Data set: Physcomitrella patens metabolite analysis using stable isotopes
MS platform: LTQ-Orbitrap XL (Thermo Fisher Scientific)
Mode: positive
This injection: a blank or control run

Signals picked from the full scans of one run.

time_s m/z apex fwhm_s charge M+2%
3143 463.131 5.1e3 23 - -
3143 1150.325 4.5e3 120 - -
3143 395.356 4.3e3 57 - -
3143 895.494 4.0e3 72 - -
3143 466.411 3.8e3 26 - -
3143 809.706 3.6e3 87 - -
3143 467.372 3.5e3 8 - -
3143 1076.306 3.3e3 23 - -
3143 1369.385 3.1e3 69 1 -
3143 466.375 3.0e3 44 - -
3146 685.188 2.0e4 20 1 21
3146 429.089 1.3e4 23 1 13
3146 707.170 1.2e4 23 1 28
3146 702.191 1.0e4 23 - -
3146 702.240 9.0e3 23 - -
3146 651.146 5.8e3 17 1 -
3146 704.242 4.2e3 23 - -
3146 389.112 3.1e3 17 - -
3148 239.149 3.5e3 47 - -
3154 867.463 3.5e4 136 - -
3154 438.379 3.4e4 51 1 -
3154 443.335 3.3e4 23 1 -
3154 394.353 2.2e4 54 - -
3154 1296.364 1.2e4 120 - -
3154 452.395 1.2e4 72 1 -
3154 1294.365 1.1e4 117 - -
3154 642.516 1.1e4 57 - -
3154 940.480 8.9e3 124 - -
3154 792.672 8.2e3 124 - -
3154 1149.325 7.6e3 43 - -
3154 1083.687 7.2e3 12 - -
3154 835.722 6.5e3 87 - -
3154 1226.342 5.4e3 114 - -
3154 607.292 5.2e3 20 - -
3154 854.548 4.6e3 15 - -
3154 422.384 4.1e3 39 - -
3154 942.478 4.0e3 123 - -
3154 1129.372 3.8e3 114 1 -
3154 618.422 3.5e3 9 - -
3154 459.309 3.5e3 23 - -
3154 1299.361 3.4e3 66 - -
3154 1252.376 3.4e3 29 - -
3154 924.310 3.2e3 35 - -
3154 604.406 3.2e3 20 - -
3154 842.709 3.2e3 48 - -
3154 197.727 3.1e3 20 - -
3154 925.310 3.1e3 27 - -
3154 476.432 3.0e3 17 - -
3154 726.625 2.8e3 21 - -
3154 492.318 2.8e3 26 - -
3154 656.531 2.7e3 17 - -
3154 600.484 2.7e3 48 - -
3154 484.276 2.7e3 23 - -
3157 399.308 1.2e4 27 1 -
3157 408.369 1.0e4 54 - -
3157 377.326 4.7e3 54 - -
3157 535.349 2.7e3 67 - -
3167 924.237 3.0e3 75 1 79
3167 735.524 2.7e3 28 - -
3170 531.387 9.0e3 25 - -
3170 364.342 7.5e3 22 - -
3170 647.471 6.8e3 51 1 -
3170 355.282 6.6e3 19 - -
3170 457.350 6.0e3 42 - -
3170 603.445 5.4e3 83 - -
3170 760.579 3.3e3 28 - -
3170 643.519 2.8e3 54 - -
3182 721.508 4.7e3 19 - -
3182 487.297 4.6e3 52 - -
3182 817.660 3.8e3 76 - -
3182 410.374 3.5e3 12 - -
3182 436.306 3.4e3 21 - -
3182 471.330 3.2e3 48 - -
3182 1250.784 3.0e3 61 - -
3182 520.347 3.0e3 52 - -
3182 725.519 2.8e3 83 - -
3185 504.324 3.1e4 49 1 -
3185 397.379 1.3e4 15 1 -
3185 335.295 1.1e4 15 - -
3185 452.385 9.2e3 18 1 -
3185 598.489 9.2e3 95 1 -
3185 533.359 7.8e3 58 - -
3185 390.277 7.5e3 18 - -
3185 574.366 6.8e3 55 1 -
3185 588.382 6.2e3 55 1 -
3185 587.361 6.1e3 64 - -
3185 725.617 4.0e3 12 - -
3185 560.387 3.7e3 61 - -
3185 869.653 3.6e3 12 - -
3185 644.207 3.0e3 28 - -
3185 1244.825 2.9e3 24 - -
3191 902.394 3.0e3 24 - -
3197 355.070 2.0e4 15 1 -
3197 281.051 6.5e3 15 - -
3197 298.082 5.3e3 15 - -
3200 532.355 2.7e4 55 - -
3200 445.120 1.8e4 21 - -
3200 519.343 1.8e4 55 - -
3200 558.169 1.6e4 15 - -
3200 559.131 1.3e4 15 - -
